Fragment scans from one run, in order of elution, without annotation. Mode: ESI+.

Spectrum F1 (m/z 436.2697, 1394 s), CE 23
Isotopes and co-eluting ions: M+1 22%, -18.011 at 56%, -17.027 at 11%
[73.1032,96]
[74.0970,100]
[111.9345,97]
[126.0990,90]
[150.1374,93]
[371.1739,83]

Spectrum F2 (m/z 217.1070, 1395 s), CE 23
[83.0861,21]
[155.0705,36]
[217.1061,100]

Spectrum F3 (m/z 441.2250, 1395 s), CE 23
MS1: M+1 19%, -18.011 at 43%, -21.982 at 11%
[55.0682,3]
[57.0742,3]
[131.1721,4]
[202.0888,7]
[207.1357,4]
[275.3466,3]
[441.2245,100]

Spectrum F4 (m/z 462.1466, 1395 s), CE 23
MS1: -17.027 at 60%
[102.9545,84]
[198.2214,93]
[350.6758,82]
[376.7726,100]
[401.6753,91]
[423.0219,96]

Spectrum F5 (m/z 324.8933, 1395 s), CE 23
[58.0527,86]
[83.8866,81]
[98.0256,84]
[175.8112,100]
[282.1353,80]

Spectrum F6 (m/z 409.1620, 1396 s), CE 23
[207.9915,20]
[250.8078,15]
[346.7663,16]
[409.1619,100]

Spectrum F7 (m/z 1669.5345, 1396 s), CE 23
[224.0172,92]
[240.0922,98]
[250.4125,100]
[443.9955,91]
[763.1306,92]
[768.9221,92]
[1120.2057,89]
[1210.4049,96]
[1217.9672,98]
[1450.6525,92]
[1587.9249,95]

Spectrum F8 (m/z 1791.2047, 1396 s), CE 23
[189.9172,85]
[467.3750,100]
[646.2399,87]

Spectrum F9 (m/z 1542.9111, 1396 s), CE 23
[181.5539,79]
[196.8201,78]
[204.0064,100]
[294.4167,90]
[294.5635,85]
[348.7047,90]
[363.7728,84]
[431.3718,89]
[438.6920,83]
[486.7752,81]
[550.2373,91]
[767.4650,90]
[793.8197,83]
[977.1178,91]

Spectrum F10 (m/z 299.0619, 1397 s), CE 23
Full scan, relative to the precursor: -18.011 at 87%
[50.0542,41]
[69.0999,52]
[299.0621,100]

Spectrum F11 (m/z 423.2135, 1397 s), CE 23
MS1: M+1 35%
[88.9665,6]
[156.1992,7]
[160.8160,6]
[395.3462,7]
[398.3476,7]
[423.2137,100]

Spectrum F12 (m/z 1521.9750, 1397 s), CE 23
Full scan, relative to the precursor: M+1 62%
[172.0347,10]
[209.2405,11]
[221.5753,11]
[222.9418,10]
[228.3946,11]
[247.7977,9]
[287.2034,10]
[428.9770,11]
[749.4922,10]
[1521.9640,100]

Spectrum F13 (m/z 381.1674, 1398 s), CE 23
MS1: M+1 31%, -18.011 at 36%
[73.0480,5]
[77.8811,6]
[90.9060,5]
[161.9017,6]
[209.9197,6]
[367.8944,5]
[381.1672,100]

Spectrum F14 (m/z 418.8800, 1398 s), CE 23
[50.9796,74]
[71.0287,72]
[185.1369,100]
[305.2581,81]

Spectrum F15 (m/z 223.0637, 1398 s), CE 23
[123.1186,11]
[176.8884,13]
[223.0635,100]

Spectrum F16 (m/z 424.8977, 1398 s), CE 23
[176.9611,99]
[363.8564,100]

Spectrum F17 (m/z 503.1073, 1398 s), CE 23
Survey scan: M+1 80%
[60.0859,19]
[70.9871,19]
[87.0266,19]
[103.9528,24]
[110.0152,18]
[138.8922,18]
[149.0451,45]
[170.1051,20]
[221.8176,23]
[281.0506,24]
[299.0622,100]
[415.0375,65]

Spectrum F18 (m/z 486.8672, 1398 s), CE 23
[54.0772,56]
[118.0138,57]
[147.1038,58]
[194.2078,62]
[202.0657,100]
[271.0908,56]

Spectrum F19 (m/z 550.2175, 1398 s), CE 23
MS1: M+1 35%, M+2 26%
[85.0864,100]
[112.8454,85]
[134.9037,94]
[195.0254,88]
[297.1112,83]

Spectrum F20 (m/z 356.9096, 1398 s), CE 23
[53.0044,83]
[59.9270,89]
[69.0651,86]
[201.0701,93]
[212.0996,85]
[301.8148,100]
[310.8686,91]

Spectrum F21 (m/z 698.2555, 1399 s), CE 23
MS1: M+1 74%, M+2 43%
[95.1125,30]
[99.1228,22]
[149.0442,28]
[221.0844,59]
[239.0947,100]
[295.1030,100]
[354.2215,29]
[369.1212,51]
[407.3608,23]
[440.6512,24]

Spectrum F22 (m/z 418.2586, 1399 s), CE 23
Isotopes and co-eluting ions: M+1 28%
[52.0148,80]
[86.0702,81]
[111.9471,100]
[381.9113,76]

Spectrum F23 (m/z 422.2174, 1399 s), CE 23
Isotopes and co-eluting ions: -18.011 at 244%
[70.9167,100]
[91.8602,91]
[103.9501,98]
[242.2233,94]

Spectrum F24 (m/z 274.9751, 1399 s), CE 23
[50.9197,17]
[85.0524,20]
[141.1447,18]
[203.0854,100]
[232.9287,17]

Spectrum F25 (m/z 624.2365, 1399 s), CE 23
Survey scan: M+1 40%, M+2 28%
[143.1546,20]
[184.2207,19]
[203.0858,100]
[295.1026,33]
[352.6631,20]

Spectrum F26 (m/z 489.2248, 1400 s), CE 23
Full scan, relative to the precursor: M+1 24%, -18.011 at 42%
[93.8941,6]
[156.1436,6]
[308.0909,6]
[322.2500,7]
[400.9843,7]
[409.9264,6]
[448.8135,7]
[489.2246,100]

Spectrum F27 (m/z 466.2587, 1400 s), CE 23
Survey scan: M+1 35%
[98.1109,68]
[166.9627,51]
[200.1402,57]
[202.0655,100]
[253.9225,56]
[281.7071,62]
[435.2140,57]

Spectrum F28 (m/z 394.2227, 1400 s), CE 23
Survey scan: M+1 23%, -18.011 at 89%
[58.0006,89]
[82.0702,87]
[85.9033,99]
[203.0707,97]
[282.1158,100]

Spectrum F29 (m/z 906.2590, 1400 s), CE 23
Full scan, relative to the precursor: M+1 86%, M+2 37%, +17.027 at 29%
[118.9637,67]
[140.0868,62]
[240.7792,69]
[355.0692,83]
[429.0873,100]
[842.3769,80]

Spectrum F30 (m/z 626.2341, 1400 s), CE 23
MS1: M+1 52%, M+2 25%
[91.9643,76]
[143.9960,85]
[260.2668,100]
[506.4314,84]
[548.1673,85]

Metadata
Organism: Homo sapiens
Acquired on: Thermo Orbitrap Exploris 240
Time: 48 hours post infection
Strain: HFF-hTERT fibroblasts
Material: cultured fibroblast cells
Treatment: mock infection
Run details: chromatography: Reversed phase; Phenomenex Kinetex C18 (100 x 2.1mm,2.6um)
Study: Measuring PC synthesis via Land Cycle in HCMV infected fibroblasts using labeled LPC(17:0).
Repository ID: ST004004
